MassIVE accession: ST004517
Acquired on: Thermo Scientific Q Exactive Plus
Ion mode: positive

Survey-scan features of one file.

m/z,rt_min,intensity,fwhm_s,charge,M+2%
732.5452,13.96,3.9e6,7,1,-
457.3127,13.96,2.6e6,3,-,-
261.2423,13.96,8.5e5,3,-,-
435.3310,13.96,7.8e5,3,-,-
758.5250,13.96,6.8e5,5,1,-
570.4560,13.96,6.2e5,4,-,-
500.3210,13.97,2.7e6,3,1,-
391.2837,13.97,2.0e6,4,1,-
908.6494,13.97,1.5e6,3,-,-
454.8287,13.97,1.3e6,3,-,-
526.4305,13.97,1.2e6,3,-,-
465.8200,13.97,1.1e6,3,-,-
764.4793,13.97,8.8e5,3,-,-
417.3357,13.99,4.3e6,3,-,-
482.4040,13.99,2.5e6,3,1,-
85.1001,13.99,2.1e6,4,-,-
556.4053,13.99,2.1e6,3,-,-
85.1015,13.99,1.7e6,4,-,-
774.5561,13.99,1.7e6,5,1,-
550.4044,13.99,1.4e6,6,2,-
572.4173,13.99,1.1e6,9,2,-
110.5215,13.99,8.9e5,11,-,-
97.4251,13.99,7.8e5,5,-,-
391.3047,13.99,6.9e5,3,-,-
89.0584,13.99,6.8e5,5,-,-
601.4200,13.99,5.9e5,6,-,-
864.6235,14.00,4.2e6,3,1,-
438.3782,14.00,2.9e6,3,1,-
413.2867,14.00,2.6e6,3,-,-
432.8154,14.00,1.9e6,3,2,-
394.3519,14.00,1.5e6,4,-,-
443.8066,14.00,1.4e6,3,-,-
165.1119,14.00,1.1e6,4,-,-
649.4479,14.00,8.9e5,5,-,-
720.4509,14.00,8.2e5,4,1,-
102.5851,14.00,4.9e5,2,-,-
512.3783,14.01,3.6e6,3,1,-
528.3913,14.01,1.2e6,8,2,-
846.6124,14.01,8.3e5,7,1,-
432.3237,14.01,6.5e5,5,-,-
579.4071,14.01,6.5e5,5,-,-
539.0488,14.01,6.0e5,4,-,-
746.5250,14.01,5.1e5,5,-,-
519.8781,14.01,4.5e5,6,-,-
456.2948,14.03,2.5e6,3,1,-
410.8027,14.03,2.3e6,3,2,-
421.7937,14.03,2.1e6,2,2,-
346.2712,14.03,1.7e6,2,-,-
676.4253,14.03,1.5e6,3,1,-
482.3232,14.03,9.6e5,3,-,-
402.2895,14.03,6.5e5,3,-,-
702.4984,14.03,5.7e5,5,-,-
369.2607,14.04,1.9e6,3,-,-
283.2241,14.04,1.6e6,5,-,-
730.4935,14.04,1.5e6,5,1,-
506.3784,14.04,1.2e6,8,2,-
261.2423,14.04,9.6e5,4,-,-
557.3949,14.04,6.1e5,5,2,-
462.3345,14.04,6.0e5,5,2,-
632.3996,14.05,1.7e6,4,1,-
781.5269,14.05,1.2e6,4,1,-
388.7896,14.05,9.6e5,5,-,-
228.2320,14.05,8.7e5,3,-,-
658.4723,14.05,7.8e5,5,-,-
380.2764,14.05,7.2e5,2,-,-
86.2846,14.05,6.9e5,3,-,-
535.3809,14.05,6.6e5,5,2,-
564.2949,14.07,1.3e6,2,-,-
978.2437,14.07,4.7e5,3,-,-
320.2793,14.08,3.2e6,3,1,-
321.2397,14.08,2.4e6,3,-,-
281.2473,14.08,1.4e6,3,-,-
605.4224,14.08,1.3e6,5,-,-
614.4465,14.08,1.2e6,5,1,-
440.3214,14.08,7.4e5,3,2,-
429.2820,14.08,4.9e5,3,-,-
588.3733,14.09,2.4e6,3,1,-
737.5010,14.09,2.2e6,3,1,-
715.5194,14.09,7.2e5,3,-,-
513.3680,14.09,6.6e5,5,2,-
642.4777,14.09,5.2e5,6,-,-
81.3915,14.09,4.5e5,3,-,-
310.2738,14.10,4.6e5,4,-,-
544.3471,14.12,4.0e6,3,1,14
693.4749,14.12,4.0e6,3,1,-
818.5820,14.12,2.6e6,7,1,-
561.3965,14.12,2.2e6,5,-,-
380.3002,14.12,2.2e6,4,-,-
524.3702,14.12,1.4e6,6,1,-
671.4932,14.12,1.3e6,3,1,-
484.3654,14.12,1.1e6,8,2,-
507.3679,14.12,1.0e6,5,2,-
430.2950,14.12,6.4e5,3,-,-
491.3552,14.12,5.6e5,5,2,-
711.5043,14.12,4.7e5,7,-,-
774.5560,14.13,6.5e5,4,-,-
200.9953,14.13,6.2e5,23,-,-
627.4668,14.14,2.4e6,3,1,-
485.3553,14.14,1.9e6,5,2,-
110.5215,14.14,1.3e6,11,-,-
98.0134,14.14,6.4e5,96,-,-
136.0213,14.14,5.9e5,54,-,-
665.4220,14.14,5.9e5,5,-,-
463.3419,14.16,2.5e6,4,2,-
505.2763,14.16,2.0e6,5,-,-
730.5297,14.16,1.9e6,4,1,-
200.2006,14.16,1.4e6,4,-,-
689.4927,14.16,5.8e5,8,1,-
583.4405,14.17,4.1e6,4,1,-
554.4255,14.17,2.2e6,5,-,-
394.3155,14.17,1.4e6,4,-,-
100.1119,14.17,7.9e5,123,-,-
399.2711,14.17,7.7e5,3,-,-
746.5240,14.17,7.7e5,6,-,-
97.9686,14.17,6.3e5,46,-,-
786.5988,14.17,6.1e5,19,1,-
441.3289,14.18,3.5e6,4,2,-
702.4986,14.18,1.7e6,4,1,-
744.5089,14.18,1.1e6,5,1,-
621.3965,14.18,9.2e5,3,-,-
483.3717,14.18,6.0e5,5,-,-
864.6243,14.18,5.9e5,3,1,-
159.9690,14.18,5.2e5,20,-,-
443.2972,14.18,4.8e5,11,-,-
686.5035,14.20,2.7e6,3,1,-
427.3566,14.20,2.5e6,5,1,-
438.3419,14.20,1.9e6,5,1,-
165.0906,14.20,1.7e6,4,-,-
492.3624,14.20,8.8e5,7,2,-
122.0962,14.20,6.0e5,60,-,-
463.3767,14.20,5.0e5,6,-,-
658.4725,14.21,3.1e6,4,1,-
820.5973,14.21,1.9e6,4,1,-
453.8390,14.21,1.9e6,8,2,-
906.6702,14.21,1.5e6,9,1,23
584.4722,14.21,1.4e6,3,-,-
464.8301,14.21,1.2e6,9,2,-
109.0222,14.21,1.1e6,39,-,-
577.3703,14.21,1.0e6,3,-,-
645.4657,14.21,9.1e5,6,2,-
619.4009,14.21,8.7e5,3,-,-
419.3161,14.21,7.7e5,4,2,-
667.4786,14.21,6.3e5,10,2,-
336.2740,14.21,5.8e5,5,-,-
542.3893,14.21,5.4e5,4,-,-
410.8028,14.21,4.7e5,4,-,-
88.0756,14.21,4.5e5,39,-,-
776.5711,14.22,4.2e6,4,1,13
154.9900,14.22,4.1e6,53,-,-
470.3498,14.22,1.9e6,4,2,-
511.4029,14.22,1.1e6,4,-,-
142.1588,14.22,7.6e5,80,-,-
816.5654,14.22,7.1e5,5,1,-
97.4241,14.22,6.8e5,8,-,-
575.3744,14.22,5.7e5,3,-,-
535.3803,14.22,5.5e5,5,-,-
540.4455,14.24,2.6e6,4,-,-
623.4517,14.24,9.8e5,8,2,-
646.4138,14.24,9.6e5,5,-,-
781.5253,14.24,5.9e5,3,-,-
691.4513,14.24,4.5e5,6,-,-
141.9584,14.25,1.6e6,47,-,-
602.3873,14.25,1.2e6,4,-,-
109.5214,14.25,9.8e5,23,-,-
558.3993,14.25,8.4e5,4,-,-
99.0135,14.25,8.4e5,9,-,-
501.3534,14.25,7.6e5,3,-,-
737.4998,14.25,6.7e5,4,-,-
461.3613,14.25,5.1e5,4,-,-
513.3670,14.25,4.6e5,6,-,-
526.3938,14.26,3.0e6,4,1,-
144.9819,14.26,2.8e6,72,-,-
89.5065,14.26,2.6e6,31,-,-
448.3369,14.26,2.1e6,6,2,-
110.5215,14.26,1.8e6,7,-,-
163.9903,14.26,1.7e6,34,-,-
85.1001,14.26,1.6e6,8,-,-
146.9801,14.26,1.3e6,111,-,-
467.3770,14.26,1.3e6,4,-,-
405.2996,14.26,1.0e6,2,-,-
117.0954,14.26,8.4e5,2,-,-
489.3173,14.26,8.3e5,3,-,-
174.1276,14.26,7.7e5,114,-,-
89.0584,14.26,7.3e5,6,-,-
482.4045,14.26,5.5e5,5,-,-
110.5184,14.26,5.4e5,6,-,-
526.3134,14.26,4.7e5,6,-,-
113.9635,14.28,3.8e6,46,-,-
693.4747,14.28,1.8e6,3,-,-
788.5350,14.28,1.7e6,6,1,-
466.3279,14.28,1.6e6,3,1,-
834.6128,14.28,1.5e6,6,1,-
558.3625,14.28,1.4e6,2,-,-
536.3885,14.28,1.2e6,3,2,-
97.5142,14.28,8.9e5,32,-,-
761.5865,14.28,8.5e5,17,1,-
832.5968,14.28,8.2e5,6,1,-
579.4256,14.29,1.2e6,8,2,-
85.1015,14.29,8.9e5,6,-,-
601.4387,14.29,7.9e5,6,2,-
573.0709,14.29,4.9e5,8,3,-
482.3675,14.30,3.0e6,3,1,-
514.3756,14.30,2.6e6,3,2,-
649.4479,14.30,1.8e6,4,1,-
205.0169,14.30,1.4e6,40,-,-
99.0134,14.30,7.7e5,4,-,-
445.2918,14.30,6.8e5,2,-,-
452.8311,14.30,6.7e5,9,2,-
463.8226,14.30,5.4e5,6,2,-
106.0890,14.30,5.2e5,2,-,-
102.1276,14.30,4.6e5,74,-,-
605.4221,14.31,3.4e6,3,1,-
461.3445,14.31,1.7e6,8,2,-
515.3547,14.31,1.2e6,3,-,-
138.9951,14.31,1.1e6,43,-,-
514.3362,14.31,1.0e6,3,-,-
408.3677,14.33,1.8e6,3,1,-
614.4462,14.33,1.2e6,3,-,-
557.4131,14.33,1.1e6,9,2,-
539.4146,14.33,1.0e6,4,-,-
322.2737,14.33,5.0e5,3,-,-
790.5871,14.34,2.4e6,6,1,11
228.2321,14.34,1.4e6,3,-,-
589.3012,14.34,6.7e5,4,-,-
438.3419,14.35,2.4e6,3,1,-
495.3885,14.35,2.3e6,3,-,-
734.4666,14.35,8.4e5,4,1,-
782.5652,14.35,7.7e5,3,-,-
540.4453,14.35,7.0e5,3,-,-
472.8276,14.35,6.8e5,4,-,-
922.6660,14.35,6.6e5,3,-,-
451.3621,14.37,3.7e6,3,1,-
570.4203,14.37,2.7e6,4,-,-
333.1507,14.37,2.3e6,3,1,-
496.4196,14.37,1.4e6,4,-,-
535.3990,14.37,1.1e6,9,2,-
364.3415,14.37,6.0e5,3,-,-
645.2355,14.37,5.8e5,3,-,-
97.4248,14.37,5.7e5,3,-,-
179.1275,14.37,5.6e5,2,-,-
590.3074,14.37,5.4e5,5,-,-
751.5170,14.37,4.6e5,3,-,-
878.6378,14.38,2.0e6,4,1,-
876.6232,14.38,1.8e6,9,1,-
690.4402,14.38,1.1e6,3,1,-
439.8235,14.38,9.9e5,4,2,-
128.1432,14.38,8.0e5,76,-,-
498.3626,14.38,7.9e5,10,2,-
99.0135,14.38,7.0e5,18,-,-
542.3888,14.38,5.0e5,6,2,-
526.3937,14.39,3.7e6,3,-,-
427.3022,14.39,3.3e6,3,1,-
450.8144,14.39,1.0e6,3,2,-
520.3753,14.39,5.3e5,7,2,-
646.4141,14.41,1.1e6,3,-,-
394.3154,14.41,5.8e5,4,-,-
834.6128,14.42,3.7e6,3,1,12
426.3235,14.42,2.0e6,4,2,-
428.8014,14.42,1.4e6,3,-,-
417.8105,14.42,8.3e5,3,2,-
242.2475,14.42,5.8e5,3,-,-
482.3678,14.43,4.1e6,3,1,-
383.2762,14.43,9.7e5,3,-,-
602.3886,14.45,1.4e6,3,1,-
513.3864,14.45,9.6e5,10,1,-
447.3291,14.45,5.1e5,3,2,-
795.5422,14.45,4.7e5,4,-,-
660.5149,14.46,1.0e6,5,-,-
802.5506,14.46,4.5e5,5,1,-
275.2578,14.47,1.3e6,4,1,-
297.2397,14.47,8.8e5,3,-,-
82.9502,14.47,5.4e5,3,-,-
334.2947,14.49,1.7e6,3,-,-
558.3625,14.49,1.6e6,3,1,-
590.3087,14.49,7.0e5,6,-,-
751.5167,14.49,6.3e5,4,-,-
513.8878,14.49,6.1e5,9,-,-
584.4357,14.49,5.7e5,12,-,-
613.2986,14.50,1.4e6,6,1,8
394.3157,14.50,1.4e6,3,1,-
656.4929,14.50,5.9e5,4,1,-
452.3571,14.50,4.8e5,6,1,-
707.4899,14.51,8.6e5,4,1,-
540.4093,14.51,6.8e5,11,1,-
492.3622,14.51,5.2e5,3,-,-
542.3887,14.53,4.5e5,6,2,-
672.4879,14.53,4.5e5,4,1,108
663.4641,14.54,1.5e6,4,1,-
514.3365,14.54,1.4e6,3,-,-
470.3499,14.54,1.0e6,4,2,-
612.4670,14.54,8.6e5,4,-,-
744.5454,14.54,5.4e5,3,1,-
448.3369,14.55,9.8e5,4,2,-
493.8509,14.55,9.4e5,10,2,-
846.5767,14.55,5.9e5,6,1,-
700.5196,14.56,8.4e5,4,1,-
628.4620,14.56,5.7e5,4,1,-
619.4381,14.58,2.2e6,4,1,-
568.4413,14.58,1.6e6,3,-,-
482.8599,14.58,1.1e6,10,2,-
597.4563,14.58,5.3e5,2,1,-
531.2730,14.59,2.4e6,3,1,-
656.4930,14.59,1.8e6,3,1,-
576.3310,14.59,8.3e5,3,1,-
652.4727,14.59,5.5e5,10,2,-
499.3707,14.59,5.2e5,6,2,-
575.4118,14.60,3.6e6,4,1,8
584.4357,14.60,1.2e6,3,1,-
553.4298,14.60,9.4e5,3,1,-
790.5869,14.60,8.8e5,3,1,-
630.4591,14.60,6.6e5,9,2,-
144.9820,14.62,2.3e6,45,-,-
492.8432,14.62,4.5e5,8,2,-
612.4667,14.63,2.8e6,3,1,-
509.4036,14.63,1.8e6,4,1,-
746.5606,14.63,1.8e6,3,1,13
554.4614,14.63,8.5e5,4,1,-
445.3666,14.63,7.8e5,4,1,-
593.4223,14.63,4.5e5,5,2,-
490.3652,14.64,2.4e6,7,2,-
540.4091,14.64,1.7e6,3,1,-
527.3836,14.64,1.1e6,9,2,-
608.4463,14.64,8.0e5,8,2,-
702.5345,14.66,2.9e6,4,1,-
455.3444,14.66,9.3e5,5,2,-
543.3966,14.66,5.6e5,3,2,-
538.5179,14.66,4.8e5,17,-,-
723.5398,14.66,4.7e5,21,2,-
465.3777,14.67,3.1e6,3,1,-
510.4354,14.67,1.5e6,3,1,-
256.2631,14.67,1.1e6,3,-,-
663.4644,14.67,5.1e5,3,-,-
85.1001,14.67,4.6e5,8,-,-
496.3833,14.68,1.9e6,3,1,-
521.3834,14.68,9.3e5,3,2,-
586.4330,14.68,8.7e5,9,2,-
421.3517,14.70,2.9e6,4,1,6
529.3701,14.70,4.8e5,3,-,-
476.3499,14.71,1.7e6,8,2,-
499.3706,14.71,1.4e6,4,2,-
466.4094,14.71,1.3e6,4,1,-
934.6653,14.71,9.3e5,8,1,27
467.8367,14.71,5.8e5,7,2,-
478.8276,14.71,5.2e5,7,2,-
584.4359,14.72,7.2e5,4,-,-
452.3575,14.74,1.4e6,3,1,-
626.4256,14.74,1.2e6,4,1,-
485.3442,14.74,7.7e5,4,1,-
564.4202,14.74,7.4e5,9,2,-
804.6028,14.74,6.0e5,6,1,14
475.3420,14.74,5.9e5,5,2,-
399.3077,14.75,3.3e6,4,1,-
377.3258,14.75,2.9e6,4,1,-
477.3576,14.75,2.0e6,4,2,-
540.4097,14.75,1.3e6,3,1,-
422.3835,14.75,5.0e5,3,1,-
436.3630,14.78,3.3e6,4,1,-
455.3449,14.78,1.9e6,3,2,-
441.3183,14.78,8.6e5,4,1,-
496.3839,14.79,1.2e6,4,-,-
464.3579,14.79,4.6e5,2,-,-
848.6296,14.80,6.9e5,4,1,-
452.3579,14.82,1.0e6,4,1,-
392.3369,14.82,8.3e5,4,1,-
804.6033,14.83,1.2e6,4,1,11
542.4071,14.83,6.3e5,10,2,-
234.1320,14.87,7.3e5,4,2,-
333.2997,14.87,2.4e6,4,1,2
760.5778,14.87,1.9e6,4,1,10
350.3263,14.87,1.9e6,4,1,3
355.2815,14.87,9.8e5,4,1,-
316.2845,14.88,2.3e6,3,1,-
716.5507,14.90,4.0e6,4,1,10
348.3106,14.90,4.7e5,3,-,-
270.2790,14.93,5.0e5,4,-,-
522.8717,14.94,9.5e5,8,2,-
519.3864,14.95,2.0e6,7,2,-
511.8809,14.95,7.3e5,10,2,-
633.4539,14.95,6.9e5,4,1,-
659.4803,14.95,6.1e5,8,2,-
589.4276,14.99,1.4e6,3,1,-
556.4049,14.99,1.0e6,9,2,-
626.4826,14.99,6.8e5,3,1,-
637.4675,14.99,5.8e5,9,2,-
505.3706,15.01,3.8e6,8,2,-
504.3629,15.01,1.0e6,6,2,-
507.8485,15.01,6.1e5,8,2,-
554.4255,15.01,6.1e5,3,1,-
496.8575,15.01,4.7e5,8,2,-
582.4566,15.02,6.7e5,4,1,-
545.4015,15.03,1.7e6,5,1,6
226.1801,15.03,4.7e5,4,-,-
273.2576,15.05,6.0e5,3,-,-
615.4546,15.05,5.8e5,10,1,-
538.4305,15.06,9.2e5,5,1,-
593.4415,15.06,5.3e5,11,2,-
501.3755,15.07,2.1e6,5,1,5
494.4047,15.10,8.3e5,4,1,-
457.3497,15.12,2.0e6,4,1,3
698.4983,15.12,7.4e5,7,1,11
